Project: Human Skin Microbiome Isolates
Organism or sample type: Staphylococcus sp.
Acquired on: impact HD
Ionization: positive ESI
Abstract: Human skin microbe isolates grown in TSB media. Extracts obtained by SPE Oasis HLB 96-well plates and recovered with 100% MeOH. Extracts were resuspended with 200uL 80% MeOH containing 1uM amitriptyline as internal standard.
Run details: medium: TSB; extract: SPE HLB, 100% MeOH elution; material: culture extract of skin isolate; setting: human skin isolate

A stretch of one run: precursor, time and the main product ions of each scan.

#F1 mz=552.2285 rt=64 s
MAJOR, over 40% | 136.0478,203.0824
MODERATE, 10 to 40% | 70.0265,159.0505,204.0856
MINOR, up to 10% | 91.0196,119.0164,137.0523,141.0380,160.0543,185.0716,187.0484,244.1117,285.1165,298.0950,316.1062,366.1582,367.1610

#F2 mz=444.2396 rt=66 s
MAJOR, over 40% | 147.0497,230.0958,244.1120
MODERATE, 10 to 40% | 70.0264,86.0606,130.0215,173.1044,185.1436,213.0678,227.0845,245.1149
MINOR, up to 10% | 71.0292,72.0442,116.0407,131.0254,133.0317,148.0509,169.1092,174.1059,197.1079,198.1047,199.0916,214.0684,226.1001,228.0869,231.0991,329.1678,332.0851

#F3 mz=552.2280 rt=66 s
MAJOR, over 40% | 136.0476,203.0820
MODERATE, 10 to 40% | 204.0855
MINOR, up to 10% | 70.0277,91.0199,119.0205,137.0510,159.0524,160.0563,185.0741,187.0486,259.0942,261.1095,366.1597,367.1611

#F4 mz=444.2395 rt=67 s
MAJOR, over 40% | 147.0498,230.0952,244.1121
MODERATE, 10 to 40% | 70.0268,86.0608,130.0214,173.1055,185.1427,213.0671,227.0837,245.1158
MINOR, up to 10% | 71.0279,116.0395,130.9741,133.0334,148.0512,169.1090,174.1071,183.1256,197.1067,201.0992,211.1293,213.1437,228.0891,231.0987,232.1056,246.1137,298.1011

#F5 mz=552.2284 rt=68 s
MAJOR, over 40% | 136.0475,203.0825
MODERATE, 10 to 40% | 159.0519,204.0835
MINOR, up to 10% | 70.0269,91.0202,110.0358,116.0379,137.0504,187.0464,234.1121,259.0908,261.1065,280.0800,316.1026,322.1271,359.1034,366.1548,367.1565

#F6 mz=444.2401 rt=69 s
MAJOR, over 40% | 147.0508,244.1118
MODERATE, 10 to 40% | 70.0268,86.0607,130.0213,173.1051,213.0681,227.0835,230.0948,245.1147
MINOR, up to 10% | 84.0087,131.0249,133.0325,148.0561,155.0555,169.1099,174.1110,183.1276,185.1425,197.1050,198.1008,201.1007,211.1241,228.0881,231.0983,246.1205,298.1008,332.0798

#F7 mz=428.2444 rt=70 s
MAJOR, over 40% | 147.0500,244.1121
MODERATE, 10 to 40% | 70.0270,130.0208,157.1099,245.1160
MINOR, up to 10% | 84.0089,84.0441,86.0609,116.0389,129.0731,130.9732,133.0314,148.0549,148.9845,156.0513,164.9577,166.9579,183.1278,197.1096,211.1205,223.0269,227.0839,228.0860,239.0028,246.1178,261.0622,295.0924

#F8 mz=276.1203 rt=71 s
MAJOR, over 40% | 120.0507
MODERATE, 10 to 40% | 186.0687,231.0939
MINOR, up to 10% | 84.0092,91.0200,98.9421,103.0195,121.0536,129.0730,148.9841,150.9431,175.0644,184.0461,191.0623,203.0657,203.0997,206.0743,218.0918,231.1305,259.1289

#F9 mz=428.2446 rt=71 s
MAJOR, over 40% | 147.0497,244.1123
MODERATE, 10 to 40% | 70.0265,130.0215,157.1078,227.0844
MINOR, up to 10% | 86.0597,110.0395,120.0494,129.0718,148.0543,164.9633,185.1110,197.1079,198.1035,199.0880,211.1231,223.0291,226.1023,239.0019,245.1130,246.1186,267.0997,303.1157,357.2044

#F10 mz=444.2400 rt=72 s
MAJOR, over 40% | 147.0496,244.1120
MODERATE, 10 to 40% | 70.0269,86.0604,130.0212,173.1045,227.0827,230.0959,245.1159
MINOR, up to 10% | 72.0416,115.0556,116.0409,128.0763,133.0332,148.0521,169.1097,185.1414,197.1083,198.1055,199.0819,201.1029,213.0662,228.0923,231.0985,246.1196,263.0870,314.0725,332.0809

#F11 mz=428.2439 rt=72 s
MAJOR, over 40% | 147.0495,244.1119
MODERATE, 10 to 40% | 70.0264,130.0207,157.1091,227.0822,245.1143
MINOR, up to 10% | 86.0605,110.0392,129.0727,148.0572,148.9892,164.9612,198.1054,211.1246,217.0997,239.0062,246.1191,247.9162,280.0861,316.1089

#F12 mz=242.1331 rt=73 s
MAJOR, over 40% | 84.0089,86.0608,197.1080
MODERATE, 10 to 40% | 91.0188,111.9959,113.0773,120.0503,129.0357,169.1107,225.1023
MINOR, up to 10% | 69.0320,92.9854,98.9411,103.0211,130.9730,136.0462,141.0756,152.0801,154.0448,167.0017,198.1125

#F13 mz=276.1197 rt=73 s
MAJOR, over 40% | 120.0507
MODERATE, 10 to 40% | 84.0079,186.0687,231.0943
MINOR, up to 10% | 91.0190,98.9399,103.0199,105.0382,121.0532,130.0377,130.9744,148.9850,175.0628,186.1045,187.0726,205.0804,218.0893,233.1160,259.0912

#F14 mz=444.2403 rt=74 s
MAJOR, over 40% | 147.0499,244.1125
MODERATE, 10 to 40% | 70.0270,86.0608,130.0216,169.1093,173.1054,230.0970,245.1149
MINOR, up to 10% | 115.0539,128.0785,133.0320,148.0544,166.0281,170.1131,174.1070,185.1423,197.1054,198.1032,199.0850,201.1021,211.1228,213.0665,226.0996,227.0834,246.1159,314.0658,332.0855

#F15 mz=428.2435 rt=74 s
MAJOR, over 40% | 147.0503,244.1123
MODERATE, 10 to 40% | 130.0222,157.1072,245.1145
MINOR, up to 10% | 70.0260,84.0091,86.0606,110.0371,115.0556,148.0521,148.9836,164.9578,166.9639,198.1089,199.0870,223.0261,227.0835,228.0833,239.0027,298.0979

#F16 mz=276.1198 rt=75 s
MAJOR, over 40% | 120.0508
MODERATE, 10 to 40% | 84.0090,186.0694,231.0954
MINOR, up to 10% | 91.0204,98.9416,103.0216,110.0401,117.0388,121.0534,130.0363,130.9732,136.0483,148.9866,175.0637,184.0459,186.1024,191.0627,203.0613,205.0798,218.0915,259.0914,259.1267

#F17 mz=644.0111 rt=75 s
MAJOR, over 40% | 583.3210,644.0086
MODERATE, 10 to 40% | 244.1179,470.2295,584.3229
MINOR, up to 10% | 132.0477,183.0978,211.0896,212.0832,261.1052,272.1287,301.0254,314.0667,332.0830,584.3705,642.3207

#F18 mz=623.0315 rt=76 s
MAJOR, over 40% | 540.0037,623.0316
MODERATE, 10 to 40% | 331.9438,393.9626,413.9709,415.9651,455.9820,475.9893,477.9848,558.0154
MINOR, up to 10% | 269.9224,287.9337,289.9300,290.9134,351.9503,353.9462,373.9547,395.9593,457.9781,541.0059

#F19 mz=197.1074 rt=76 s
MAJOR, over 40% | 124.0828,154.0479
MODERATE, 10 to 40% | 70.0263,98.0266,98.9435,132.9294,141.1119,150.9422,153.0396,169.1091,197.1064
MINOR, up to 10% | 72.0408,72.8982,92.9853,100.0431,103.0219,106.9777,111.9551,111.9962,120.0507,124.9904,126.0496,137.0427,142.9270,148.9861,155.0501,180.0774,195.0923

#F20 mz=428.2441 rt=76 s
MAJOR, over 40% | 147.0500,244.1119
MODERATE, 10 to 40% | 130.0212,157.1094,227.0851,245.1146
MINOR, up to 10% | 70.0275,86.0604,129.0729,131.0232,148.0549,156.1120,164.9579,184.9657,198.1021,226.0975,239.0031,246.1184,261.1054

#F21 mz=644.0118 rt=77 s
MAJOR, over 40% | 644.0103
MODERATE, 10 to 40% | 566.2910,583.3195,622.0329
MINOR, up to 10% | 173.1062,219.0620,255.0915,272.1133,314.0727,332.0804,335.0795,470.2369,584.3243

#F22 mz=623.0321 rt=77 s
MAJOR, over 40% | 540.0043,623.0318
MODERATE, 10 to 40% | 331.9431,393.9623,413.9702,415.9654,455.9822,475.9891,477.9852,558.0146
MINOR, up to 10% | 125.9616,289.9294,290.9152,351.9512,395.9600,457.9784,541.0074

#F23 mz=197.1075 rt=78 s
MAJOR, over 40% | 124.0830,154.0475,197.1059
MODERATE, 10 to 40% | 70.0262,72.0436,98.0256,98.9412,124.9899,132.9314,141.1111,150.9430,153.0399,169.1090
MINOR, up to 10% | 83.9792,100.0417,106.9751,111.9947,120.0516,126.0467,129.9658,130.9721,136.9924,142.9292,152.0803,155.0018,155.0537,155.9484,180.0794

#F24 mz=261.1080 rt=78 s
MAJOR, over 40% | 107.0169,136.0476
MODERATE, 10 to 40% | 70.0265,91.0201,113.0395,119.0183,120.0509,130.9729,147.0171,154.0485,155.0552,261.1072
MINOR, up to 10% | 84.0458,96.0108,98.0272,98.9411,125.0411,129.0736,130.0371,130.0560,137.0489,148.9865,153.0403,166.9968,175.0629,188.0867,197.1060,233.1111

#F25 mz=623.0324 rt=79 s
MAJOR, over 40% | 540.0040,623.0319
MODERATE, 10 to 40% | 331.9428,393.9629,413.9706,415.9664,455.9821,475.9886,477.9851,558.0141
MINOR, up to 10% | 269.9228,289.9298,290.9124,291.9266,351.9516,353.9472,373.9568,457.9799,541.0065

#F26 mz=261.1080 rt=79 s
MAJOR, over 40% | 107.0169,136.0483
MODERATE, 10 to 40% | 70.0269,91.0196,113.0394,119.0191,120.0508,130.9739,154.0479,155.0552,261.1067
MINOR, up to 10% | 84.0453,95.0240,98.0269,98.9425,108.0194,112.9598,129.0727,130.0344,137.0491,147.0170,148.9848,153.0404,175.0632,188.0868,197.1072,203.0612,233.1106

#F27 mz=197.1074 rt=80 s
MAJOR, over 40% | 70.0262,98.0264,124.0824,154.0474
MODERATE, 10 to 40% | 98.9424,124.9898,132.9310,150.9418,153.0394,169.1089,197.1076
MINOR, up to 10% | 72.0431,72.9023,100.0417,106.9762,107.0172,111.9510,111.9936,125.0420,126.0508,136.9911,137.0454,141.1115,142.9266,155.0503,155.9479,158.9975,195.0897

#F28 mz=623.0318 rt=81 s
MAJOR, over 40% | 477.9850,540.0036,623.0323
MODERATE, 10 to 40% | 331.9427,393.9630,413.9703,415.9654,455.9830,475.9893,558.0149
MINOR, up to 10% | 269.9222,287.9330,289.9297,291.9247,333.9383,351.9503,353.9461,373.9557,395.9598,457.9778,478.9823,541.0072

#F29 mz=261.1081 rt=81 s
MAJOR, over 40% | 107.0168,136.0480
MODERATE, 10 to 40% | 70.0262,91.0196,113.0403,120.0508,130.9727,154.0482,155.0562,261.1067
MINOR, up to 10% | 84.0095,84.0442,96.0102,98.0270,98.9427,108.0209,119.0187,121.0328,130.0360,137.0504,147.0181,148.9860,153.0393,156.0558,166.9987,188.0864,197.1058,203.0605

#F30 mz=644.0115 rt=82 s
MAJOR, over 40% | 644.0107
MODERATE, 10 to 40% | 244.1182,566.2917,583.3240,642.3273
MINOR, up to 10% | 229.1360,283.0877,314.0672,332.0764,363.0753,584.3255,622.0386

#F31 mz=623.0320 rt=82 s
MAJOR, over 40% | 540.0035,623.0314
MODERATE, 10 to 40% | 331.9432,393.9625,413.9707,415.9654,455.9834,475.9885,477.9847,541.0044,558.0154
MINOR, up to 10% | 269.9210,289.9294,291.9257,351.9497,353.9457,373.9549,395.9582,457.9788

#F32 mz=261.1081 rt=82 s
MAJOR, over 40% | 107.0168,136.0475
MODERATE, 10 to 40% | 70.0267,91.0202,113.0382,119.0184,120.0495,130.9729,154.0479,155.0554,188.0853
MINOR, up to 10% | 84.0082,84.0446,98.0266,98.9417,108.0206,111.9975,113.0763,137.0502,147.0168,148.9865,153.0409,156.0570,164.0459,175.0632,197.1075,233.1084,261.1061

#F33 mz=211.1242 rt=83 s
MAJOR, over 40% | 70.0266,138.0998,154.0477,183.1261,211.1235
MODERATE, 10 to 40% | 86.0612,86.9677,98.0274,104.9806,114.0596,116.9810,122.9939,126.0493,134.9956,155.1283,194.0945
MINOR, up to 10% | 72.0046,109.0590,110.0283,111.9941,125.0417,127.0577,132.9830,141.0777,153.0388,161.0126,174.9647,209.1069

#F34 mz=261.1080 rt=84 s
MAJOR, over 40% | 107.0173,136.0475
MODERATE, 10 to 40% | 70.0263,91.0195,98.9418,113.0390,119.0190,120.0511,130.9733,147.0167,154.0472,155.0554
MINOR, up to 10% | 84.0080,98.0270,108.0207,114.0244,130.0366,137.0497,141.0746,148.9848,153.0389,156.0581,169.1115,175.0635,188.0853,197.1060,233.1090,261.1074

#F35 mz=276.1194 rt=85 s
MAJOR, over 40% | 120.0505
MODERATE, 10 to 40% | 186.0680,231.0946
MINOR, up to 10% | 84.0091,91.0185,98.9401,103.0203,105.0361,110.0384,121.0531,130.9740,164.9608,187.0776,191.0661,259.0920

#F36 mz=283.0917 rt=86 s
MAJOR, over 40% | 130.9730,148.9858,191.0016
MODERATE, 10 to 40% | 98.9414,112.9603,166.9986,209.0154
MINOR, up to 10% | 95.0259,100.9596,110.0405,116.9553,120.0498,149.9921,164.9638,283.0909

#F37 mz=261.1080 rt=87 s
MAJOR, over 40% | 107.0171,136.0479,154.0478
MODERATE, 10 to 40% | 70.0263,91.0196,98.0261,113.0394,119.0186,155.0559,261.1081
MINOR, up to 10% | 98.9419,108.0203,111.9962,114.0238,120.0514,125.0429,130.9726,137.0502,147.0174,148.9867,153.0398,188.0855,197.1096,233.1117

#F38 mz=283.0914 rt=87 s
MAJOR, over 40% | 130.9732,148.9859,191.0005
MODERATE, 10 to 40% | 98.9426,164.9591,166.9983,209.0139
MINOR, up to 10% | 100.9568,110.0397,112.9588,116.9546,118.9685,281.1392

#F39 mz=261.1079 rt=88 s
MAJOR, over 40% | 107.0171,136.0477,154.0479
MODERATE, 10 to 40% | 70.0266,91.0198,98.0267,113.0398,119.0193,155.0556,261.1082
MINOR, up to 10% | 98.9414,108.0209,114.0243,120.0515,126.0499,130.9739,137.0496,147.0179,148.9870,153.0401,156.0575,164.0452,188.0840,197.1071,233.1107

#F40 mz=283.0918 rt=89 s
MAJOR, over 40% | 130.9730,148.9855,191.0015
MODERATE, 10 to 40% | 98.9418,112.9624,164.9576,166.9985,209.0149
MINOR, up to 10% | 100.9586,110.0398,111.0227,129.0710,130.0378,131.9746,156.0554,195.0953

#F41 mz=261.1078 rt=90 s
MAJOR, over 40% | 107.0170,136.0479
MODERATE, 10 to 40% | 70.0264,91.0196,98.0262,113.0398,119.0185,154.0482,155.0554
MINOR, up to 10% | 96.0101,108.0202,111.9965,114.0244,116.9558,120.0523,121.0345,130.9734,137.0500,147.0173,148.9857,153.0399,188.0850,197.1064,233.1109,261.1071

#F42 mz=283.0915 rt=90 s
MAJOR, over 40% | 130.9730,148.9857,191.0013
MODERATE, 10 to 40% | 98.9428,110.0382,166.9984,209.0139
MINOR, up to 10% | 100.9594,112.9604,136.0474,150.0690,156.0559,192.0063

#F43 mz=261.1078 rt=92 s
MAJOR, over 40% | 107.0170,136.0477,154.0478
MODERATE, 10 to 40% | 70.0265,91.0194,98.0265,113.0396,119.0188,155.0556
MINOR, up to 10% | 96.0110,98.9413,108.0201,114.0237,116.9570,121.0344,125.0422,127.0581,130.9729,137.0499,147.0188,148.9870,153.0401,164.0459,188.0854,197.1065,233.1104,261.1077

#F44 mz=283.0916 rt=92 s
MAJOR, over 40% | 130.9729,148.9856
MODERATE, 10 to 40% | 98.9412,112.9601,166.9976,191.0027,209.0128
MINOR, up to 10% | 84.9230,98.0267,100.9588,164.9592

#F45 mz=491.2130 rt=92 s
MAJOR, over 40% | 182.0223,229.1368
MODERATE, 10 to 40% | 171.0524,230.1396,246.0258,283.0923
MINOR, up to 10% | 70.0264,86.0610,136.0098,157.0373,164.0099,176.0123,181.0386,183.0261,183.1262,199.0509,209.0407,221.0413,245.0409,250.0997,261.1093,263.0531,264.0573,341.0978,341.1767,392.1745,410.1847,427.2142

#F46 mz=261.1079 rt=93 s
MAJOR, over 40% | 107.0171,136.0479
MODERATE, 10 to 40% | 70.0263,91.0196,113.0399,119.0186,154.0477,155.0549
MINOR, up to 10% | 98.0262,98.9421,108.0202,121.0351,130.9726,137.0505,147.0175,148.9853,153.0395,164.0448,188.0847,197.1064,233.1090,261.1092

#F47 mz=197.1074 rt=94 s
MAJOR, over 40% | 124.0825,154.0481
MODERATE, 10 to 40% | 70.0264,98.0260,100.0428,141.1112,153.0403,169.1096,197.1068
MINOR, up to 10% | 72.0430,98.9408,107.0162,111.9951,124.9901,125.0426,125.0853,132.9287,137.0423,150.9431,152.0803,155.0525,180.0802

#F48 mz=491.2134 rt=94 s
MAJOR, over 40% | 182.0225,229.1367
MODERATE, 10 to 40% | 154.0229,171.0536,230.1419,263.0543
MINOR, up to 10% | 70.0265,100.9903,120.0500,129.0743,136.0110,153.0408,155.0256,172.0565,176.0134,183.0260,183.1257,199.0489,221.0404,244.1103,245.1100,246.0252,261.1084,268.1153,283.0921,323.0851,341.1020,341.1808

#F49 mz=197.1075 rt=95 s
MAJOR, over 40% | 124.0825,154.0479,197.1073
MODERATE, 10 to 40% | 70.0266,72.0428,98.0268,141.1107,153.0397,169.1092
MINOR, up to 10% | 98.9416,100.0422,107.0164,111.9967,113.0402,125.0857,126.0486,127.0572,132.9296,137.0443,150.9419,152.0807,155.0536,170.1122,180.0795

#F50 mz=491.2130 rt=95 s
MAJOR, over 40% | 182.0225,229.1365
MODERATE, 10 to 40% | 70.0273,154.0238,171.0528,172.0531,183.0229,230.1407,246.0264,261.1101,263.0534,283.0914
MINOR, up to 10% | 100.9902,130.9733,136.0166,136.0474,153.0379,164.0100,181.0386,183.1253,199.0512,209.0388,244.1097,268.1147,341.0996,341.1685,409.2024,427.2055

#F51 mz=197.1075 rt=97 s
MAJOR, over 40% | 124.0827,154.0480
MODERATE, 10 to 40% | 70.0265,98.0260,100.0419,141.1112,153.0399,169.1094,197.1073
MINOR, up to 10% | 72.0427,98.9416,107.0176,111.9950,113.0406,125.0859,126.0487,127.0584,132.9287,137.0432,150.9417,152.0818,155.0527,180.0790,195.0916
